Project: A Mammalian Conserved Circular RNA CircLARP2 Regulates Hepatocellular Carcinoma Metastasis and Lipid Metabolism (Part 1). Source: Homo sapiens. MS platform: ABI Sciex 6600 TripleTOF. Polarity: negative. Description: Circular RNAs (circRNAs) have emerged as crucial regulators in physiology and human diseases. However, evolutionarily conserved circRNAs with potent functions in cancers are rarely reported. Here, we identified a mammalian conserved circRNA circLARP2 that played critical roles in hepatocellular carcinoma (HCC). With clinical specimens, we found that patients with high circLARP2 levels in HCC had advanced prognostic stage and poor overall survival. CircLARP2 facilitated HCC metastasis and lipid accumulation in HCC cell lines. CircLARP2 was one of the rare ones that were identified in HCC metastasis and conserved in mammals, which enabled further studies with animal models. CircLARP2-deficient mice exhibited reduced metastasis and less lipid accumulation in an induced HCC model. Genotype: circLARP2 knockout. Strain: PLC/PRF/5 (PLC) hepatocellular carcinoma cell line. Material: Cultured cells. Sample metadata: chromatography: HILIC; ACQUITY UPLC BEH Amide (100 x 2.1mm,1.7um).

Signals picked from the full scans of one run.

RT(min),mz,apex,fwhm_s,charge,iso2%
0.45,298.151,6.2e3,4,-,-
0.45,646.345,2.6e3,3,-,-
0.45,700.484,2.2e3,3,-,-
0.45,819.496,1.8e3,4,-,-
0.45,563.338,1.7e3,5,-,-
0.46,226.977,7.1e3,3,-,-
0.46,68.786,6.2e3,4,-,-
0.46,112.639,3.6e3,4,-,-
0.46,249.962,2.6e3,4,-,-
0.46,134.893,1.7e3,5,-,-
0.47,283.110,7.2e3,4,-,-
0.47,699.474,2.4e3,4,-,-
0.47,360.193,1.8e3,3,-,-
0.47,170.946,1.6e3,3,-,-
0.48,403.262,9.0e3,3,-,-
0.48,277.015,8.7e3,8,-,-
0.48,459.327,7.1e3,5,-,-
0.48,818.486,6.7e3,3,-,-
0.48,449.294,6.4e3,3,-,-
0.48,134.864,5.4e3,3,-,-
0.48,571.234,4.2e3,4,-,-
0.48,820.483,3.4e3,3,1,-
0.48,567.359,3.0e3,5,-,-
0.48,585.340,3.0e3,3,-,-
0.48,671.277,2.6e3,4,-,-
0.48,529.305,2.4e3,5,-,-
0.48,520.906,2.4e3,3,-,-
0.48,483.281,2.3e3,5,-,-
0.48,451.297,1.1e3,3,-,-
0.49,153.022,6.9e3,7,-,-
0.49,242.013,6.3e3,6,-,-
0.49,397.222,4.3e3,5,-,-
0.49,198.006,4.2e3,3,-,-
0.49,416.042,3.2e3,7,1,-
0.49,655.420,2.8e3,3,-,-
0.49,132.869,2.2e3,3,-,-
0.49,508.278,2.1e3,8,-,-
0.49,132.047,1.9e3,5,-,-
0.49,118.904,1.6e3,3,-,-
0.49,581.340,1.5e3,5,-,-
0.49,153.974,1.4e3,3,-,-
0.49,125.900,1.1e3,5,-,-
0.50,394.282,9.0e3,3,-,-
0.50,574.480,7.7e3,3,-,-
0.50,242.173,6.5e3,3,-,-
0.50,680.577,6.4e3,3,-,-
0.50,429.082,6.2e3,4,-,-
0.50,305.213,5.6e3,3,-,-
0.50,519.253,4.2e3,3,-,-
0.50,435.270,3.5e3,4,-,-
0.50,135.970,3.3e3,6,-,-
0.50,217.019,2.6e3,4,-,-
0.50,446.355,1.6e3,3,-,-
0.50,483.270,1.5e3,5,-,-
0.51,291.199,7.4e3,4,-,-
0.51,100.935,3.8e3,5,-,-
0.51,381.239,3.7e3,4,-,-
0.51,355.194,2.9e3,3,-,-
0.53,183.139,4.2e3,5,-,-
0.53,114.935,3.2e3,5,-,-
0.54,138.020,8.4e3,3,-,-
0.54,124.991,4.8e3,3,-,-
0.54,481.324,2.8e3,5,-,-
0.54,457.223,2.0e3,4,-,-
0.54,537.320,1.7e3,4,-,-
0.55,253.219,8.4e3,5,-,-
0.55,282.379,4.7e3,5,-,-
0.55,79.957,4.5e3,7,-,-
0.55,135.046,4.3e3,4,-,-
0.55,213.153,1.5e3,4,-,-
0.56,121.028,8.9e3,4,-,-
0.56,185.155,8.3e3,3,-,-
0.56,801.566,5.6e3,3,-,-
0.56,303.234,5.2e3,5,-,-
0.56,411.271,4.7e3,3,-,-
0.56,368.236,4.4e3,5,-,-
0.56,220.147,4.3e3,4,-,-
0.57,760.524,8.7e3,5,1,-
0.57,221.154,7.6e3,3,-,-
0.57,802.571,7.1e3,3,-,-
0.57,851.566,4.1e3,2,-,-
0.57,826.593,3.0e3,3,-,-
0.57,806.575,2.6e3,5,-,-
0.57,870.545,2.5e3,5,-,-
0.57,829.576,2.1e3,3,-,-
0.57,854.582,1.9e3,4,-,-
0.58,730.544,7.8e3,4,-,-
0.58,800.567,2.9e3,5,-,-
0.58,113.987,2.2e3,5,-,-
0.58,713.491,1.2e3,7,-,-
0.59,726.545,8.9e3,5,1,-
0.59,739.516,8.7e3,5,-,-
0.59,804.580,7.2e3,4,-,-
0.59,698.512,6.5e3,5,-,-
0.59,691.510,2.7e3,5,-,-
0.59,808.560,2.1e3,5,-,-
0.59,796.539,1.8e3,7,-,-
0.59,555.267,1.5e3,3,-,-
0.60,672.497,5.9e3,5,1,-
0.60,702.523,5.5e3,5,-,-
0.60,703.539,2.5e3,5,-,-
0.60,835.582,1.5e3,6,-,-
0.60,704.521,1.5e3,3,-,-
0.60,219.174,1.3e3,6,-,-
0.62,781.542,1.3e3,4,-,-
0.62,872.646,1.3e3,5,-,-
0.63,366.118,4.3e3,5,-,-
0.63,888.634,3.8e3,5,1,-
0.63,860.599,2.8e3,4,1,-
0.63,294.181,2.3e3,3,-,-
0.63,169.097,1.7e3,3,-,-
0.63,211.063,1.1e3,6,-,-
0.64,428.113,8.1e3,4,-,-
0.64,552.275,7.1e3,3,-,-
0.64,759.569,3.1e3,4,-,-
0.64,554.284,2.3e3,5,-,-
0.64,250.054,2.2e3,5,-,-
0.64,110.958,2.1e3,10,-,-
0.64,301.156,1.9e3,7,-,-
0.64,507.288,1.6e3,5,-,-
0.64,611.327,1.5e3,3,-,-
0.64,867.556,1.5e3,2,-,-
0.64,801.500,1.2e3,7,-,-
0.64,183.003,1.1e3,5,-,-
0.65,506.296,6.0e3,6,-,-
0.65,528.277,4.1e3,3,-,-
0.65,281.103,3.5e3,3,-,-
0.65,659.511,3.4e3,3,1,-
0.65,689.552,3.3e3,4,-,-
0.65,832.622,3.2e3,3,-,-
0.65,785.518,2.0e3,5,-,-
0.65,833.507,1.1e3,6,-,-
0.67,63.993,6.7e3,7,-,-
0.67,418.330,5.2e3,5,-,-
0.67,79.957,3.4e3,28,-,-
0.67,273.630,2.8e3,9,-,-
0.67,227.996,2.0e3,7,-,-
0.67,62.373,1.3e3,7,-,-
0.67,1073.621,1.0e3,4,-,-
0.68,253.216,4.5e3,5,-,-
0.68,62.986,4.1e3,8,-,-
0.68,128.017,2.7e3,5,-,-
0.68,274.124,2.6e3,5,-,-
0.68,574.081,2.5e3,3,-,-
0.68,114.937,2.4e3,10,-,-
0.68,613.543,2.0e3,5,-,-
0.68,533.459,2.0e3,7,-,-
0.68,327.234,1.5e3,8,-,-
0.68,113.991,1.3e3,4,-,-
0.68,369.898,1.1e3,6,-,-
0.68,467.302,1.1e3,13,-,-
0.69,456.034,8.9e3,6,1,-
0.69,221.012,6.2e3,9,-,-
0.69,241.218,5.8e3,5,1,-
0.69,340.208,4.2e3,6,-,-
0.69,393.276,2.7e3,15,-,-
0.69,285.274,2.3e3,7,-,-
0.69,561.489,2.2e3,5,-,-
0.69,297.153,1.6e3,6,-,-
0.69,765.107,1.5e3,3,-,-
0.69,473.276,1.4e3,7,-,-
0.69,250.147,1.4e3,8,-,-
0.70,143.107,6.1e3,7,-,-
0.70,146.965,3.9e3,17,-,-
0.70,279.232,3.6e3,7,-,-
0.70,339.198,3.2e3,5,-,-
0.70,265.014,3.1e3,5,-,-
0.70,325.181,2.8e3,8,1,-
0.70,269.248,1.8e3,11,-,-
0.70,368.243,1.5e3,8,-,-
0.70,410.237,1.4e3,5,-,-
0.70,222.011,1.1e3,5,-,-
0.72,195.139,6.7e3,7,-,-
0.72,388.250,6.5e3,5,-,-
0.72,204.981,6.3e3,7,-,-
0.72,171.012,4.6e3,5,-,-
0.72,256.029,3.3e3,5,-,-
0.72,565.347,2.8e3,12,1,-
0.72,311.165,2.7e3,11,1,-
0.72,182.030,2.3e3,8,-,-
0.72,393.270,2.3e3,7,-,-
0.72,196.011,2.0e3,24,-,-
0.72,213.187,1.8e3,9,-,-
0.72,228.204,1.6e3,6,-,-
0.72,164.019,1.6e3,10,-,-
0.72,689.490,1.4e3,5,-,-
0.72,116.072,1.3e3,8,-,-
0.72,747.095,1.3e3,7,-,-
0.72,70.002,1.2e3,4,-,-
0.72,152.038,1.2e3,5,-,-
0.72,395.269,1.1e3,5,-,-
0.72,569.240,1.1e3,9,-,-
0.72,465.307,1.0e3,6,-,-
0.73,135.046,4.4e3,6,-,-
0.73,365.261,2.4e3,6,1,-
0.73,187.006,1.7e3,6,-,-
0.73,126.902,1.4e3,4,-,-
0.73,146.025,1.1e3,49,-,-
0.73,156.992,1.1e3,5,-,-
0.74,374.242,3.4e3,6,-,-
